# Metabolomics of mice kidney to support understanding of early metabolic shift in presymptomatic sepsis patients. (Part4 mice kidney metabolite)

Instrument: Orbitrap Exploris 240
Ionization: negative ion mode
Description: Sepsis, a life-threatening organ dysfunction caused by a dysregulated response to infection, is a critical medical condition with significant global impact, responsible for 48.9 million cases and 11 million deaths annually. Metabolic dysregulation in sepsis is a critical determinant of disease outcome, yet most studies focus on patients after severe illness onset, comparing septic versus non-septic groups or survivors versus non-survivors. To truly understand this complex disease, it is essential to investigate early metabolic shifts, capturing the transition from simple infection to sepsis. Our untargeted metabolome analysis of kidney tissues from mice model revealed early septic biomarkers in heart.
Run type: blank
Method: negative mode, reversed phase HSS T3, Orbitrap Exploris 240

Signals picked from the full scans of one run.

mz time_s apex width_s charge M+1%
738.767 864 4.2e4 37 - -
233.890 864 4.1e4 6 - -
151.884 864 3.6e4 24 - -
426.172 864 1.0e5 13 - -
304.915 864 7.2e4 28 - -
575.125 864 4.6e4 14 - -
650.459 864 3.2e4 7 - -
102.957 864 2.5e4 5 - -
475.195 865 8.3e4 13 - -
446.103 865 6.6e4 16 - -
473.190 865 5.9e4 13 - -
419.240 865 3.9e4 11 - -
187.889 865 3.4e4 17 - -
188.887 865 3.3e4 7 - -
250.884 865 3.1e4 7 - -
191.843 865 3.0e4 14 - -
465.166 866 5.2e4 14 - -
478.777 866 4.2e4 30 - -
276.896 866 3.4e4 17 - -
166.994 866 3.4e4 16 - -
498.850 866 3.2e4 15 - -
450.184 866 1.3e5 11 1 29
456.132 866 8.7e4 13 - -
410.198 866 7.4e4 9 - -
440.155 866 6.2e4 12 - -
428.187 866 6.0e4 8 - -
712.458 866 5.3e4 11 - -
480.180 866 5.2e4 11 - -
178.961 866 3.7e4 9 - -
374.132 866 3.5e4 14 - -
542.180 866 3.5e4 8 - -
606.788 866 3.3e4 9 - -
793.690 866 3.3e4 9 - -
244.884 866 3.3e4 11 - -
491.182 866 3.1e4 4 - -
186.934 866 3.0e4 18 - -
220.945 866 2.9e4 5 - -
209.928 866 2.4e4 11 - -
466.161 867 7.0e4 15 - -
470.198 867 6.8e4 14 - -
